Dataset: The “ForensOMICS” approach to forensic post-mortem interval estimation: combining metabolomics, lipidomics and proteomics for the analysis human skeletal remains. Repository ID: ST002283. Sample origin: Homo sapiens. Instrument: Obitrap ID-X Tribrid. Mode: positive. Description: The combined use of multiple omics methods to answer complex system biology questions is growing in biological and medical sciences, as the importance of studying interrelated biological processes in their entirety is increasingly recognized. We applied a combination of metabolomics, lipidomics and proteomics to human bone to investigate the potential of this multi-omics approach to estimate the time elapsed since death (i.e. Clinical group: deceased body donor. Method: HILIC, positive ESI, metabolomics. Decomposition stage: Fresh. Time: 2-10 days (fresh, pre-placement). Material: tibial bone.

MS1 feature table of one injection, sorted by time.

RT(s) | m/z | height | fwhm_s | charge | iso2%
104 | 209.153 | 1.6e5 | 3 | - | -
104 | 846.652 | 1.4e5 | 6 | - | -
104 | 564.358 | 1.3e5 | 5 | - | -
104 | 189.112 | 1.1e5 | 4 | - | -
105 | 354.336 | 2.3e5 | 6 | - | -
105 | 633.461 | 1.3e5 | 5 | - | -
105 | 802.623 | 1.4e5 | 7 | - | -
105 | 394.316 | 1.1e5 | 3 | - | -
106 | 512.379 | 2.1e5 | 9 | - | -
106 | 329.004 | 2.6e5 | 5 | - | -
106 | 370.295 | 2.2e5 | 9 | - | -
107 | 776.472 | 2.9e5 | 4 | - | -
107 | 444.332 | 2.8e5 | 4 | - | -
107 | 308.279 | 2.7e5 | 5 | - | -
107 | 592.935 | 2.7e5 | 6 | - | -
107 | 408.332 | 2.7e5 | 4 | - | -
107 | 407.336 | 2.4e5 | 4 | - | -
107 | 321.242 | 2.4e5 | 6 | - | -
107 | 400.305 | 2.4e5 | 3 | - | -
107 | 443.334 | 2.2e5 | 4 | - | -
107 | 356.279 | 2.1e5 | 4 | - | -
107 | 322.294 | 1.9e5 | 3 | - | -
107 | 203.091 | 1.8e5 | 4 | - | -
107 | 835.584 | 1.6e5 | 3 | - | -
107 | 458.348 | 1.6e5 | 3 | - | -
107 | 283.262 | 3.0e5 | 6 | - | -
107 | 628.383 | 2.9e5 | 4 | - | -
107 | 622.945 | 2.7e5 | 4 | - | -
107 | 600.431 | 2.5e5 | 12 | 2 | -
107 | 666.971 | 2.4e5 | 6 | - | -
107 | 502.373 | 2.3e5 | 3 | - | -
107 | 303.231 | 2.2e5 | 4 | - | -
107 | 584.357 | 2.0e5 | 4 | - | -
107 | 814.073 | 1.9e5 | 5 | - | -
107 | 291.216 | 1.4e5 | 2 | - | -
107 | 604.537 | 1.3e5 | 5 | - | -
107 | 366.285 | 9.8e4 | 4 | - | -
107 | 414.321 | 8.8e4 | 3 | - | -
108 | 546.399 | 2.8e5 | 5 | - | -
108 | 865.802 | 2.7e5 | 3 | - | -
108 | 865.528 | 1.9e5 | 4 | - | -
108 | 601.518 | 1.6e5 | 11 | - | -
108 | 326.304 | 1.4e5 | 4 | - | -
108 | 672.489 | 2.9e5 | 7 | - | -
108 | 173.153 | 1.9e5 | 5 | - | -
109 | 688.984 | 2.7e5 | 4 | - | -
109 | 313.237 | 1.6e5 | 4 | - | -
110 | 953.833 | 2.8e5 | 11 | - | -
110 | 603.534 | 2.6e5 | 13 | - | -
110 | 330.263 | 2.5e5 | 6 | - | -
110 | 297.241 | 2.5e5 | 8 | - | -
110 | 528.436 | 2.9e5 | 7 | - | -
110 | 100.088 | 2.9e5 | 13 | - | -
110 | 100.424 | 2.9e5 | 9 | - | -
110 | 100.312 | 2.9e5 | 11 | - | -
110 | 717.439 | 2.7e5 | 5 | - | -
110 | 732.509 | 2.7e5 | 4 | - | -
110 | 500.378 | 2.6e5 | 5 | - | -
110 | 100.634 | 2.6e5 | 4 | - | -
110 | 914.815 | 2.5e5 | 7 | - | -
110 | 577.518 | 2.5e5 | 13 | - | -
110 | 100.200 | 2.4e5 | 12 | - | -
110 | 909.553 | 1.9e5 | 5 | - | -
110 | 311.221 | 1.5e5 | 6 | - | -
111 | 100.521 | 2.9e5 | 6 | - | -
111 | 105.415 | 2.4e5 | 7 | - | -
111 | 293.210 | 1.8e5 | 4 | - | -
112 | 825.768 | 2.2e5 | 8 | - | -
112 | 105.526 | 2.7e5 | 4 | - | -
112 | 766.529 | 2.7e5 | 4 | - | -
112 | 551.344 | 2.7e5 | 5 | - | -
112 | 102.298 | 2.6e5 | 2 | - | -
112 | 115.196 | 2.6e5 | 7 | - | -
112 | 573.357 | 2.5e5 | 5 | - | -
112 | 110.304 | 2.5e5 | 5 | - | -
112 | 235.190 | 2.3e5 | 4 | - | -
112 | 105.524 | 2.2e5 | 4 | - | -
112 | 102.300 | 2.2e5 | 5 | - | -
112 | 110.416 | 1.7e5 | 4 | - | -
113 | 650.967 | 3.0e5 | 4 | - | -
113 | 388.254 | 2.4e5 | 4 | - | -
114 | 107.192 | 1.4e5 | 4 | - | -
114 | 146.980 | 2.0e5 | 5 | - | -
114 | 115.198 | 1.8e5 | 4 | - | -
114 | 199.180 | 1.7e5 | 4 | - | -
114 | 120.090 | 1.4e5 | 4 | - | -
115 | 609.435 | 2.6e5 | 3 | - | -
115 | 120.088 | 1.7e5 | 4 | - | -
116 | 207.159 | 2.8e5 | 6 | - | -
117 | 651.483 | 2.7e5 | 2 | 2 | -
117 | 916.829 | 2.2e5 | 8 | - | -
117 | 129.872 | 2.2e5 | 2 | - | -
117 | 820.598 | 2.2e5 | 3 | - | -
117 | 701.430 | 1.7e5 | 3 | - | -
117 | 148.362 | 1.7e5 | 3 | - | -
117 | 121.865 | 1.6e5 | 4 | - | -
117 | 142.859 | 1.6e5 | 2 | - | -
117 | 148.359 | 1.5e5 | 3 | - | -
117 | 129.874 | 1.3e5 | 2 | - | -
117 | 534.720 | 2.5e5 | 6 | - | -
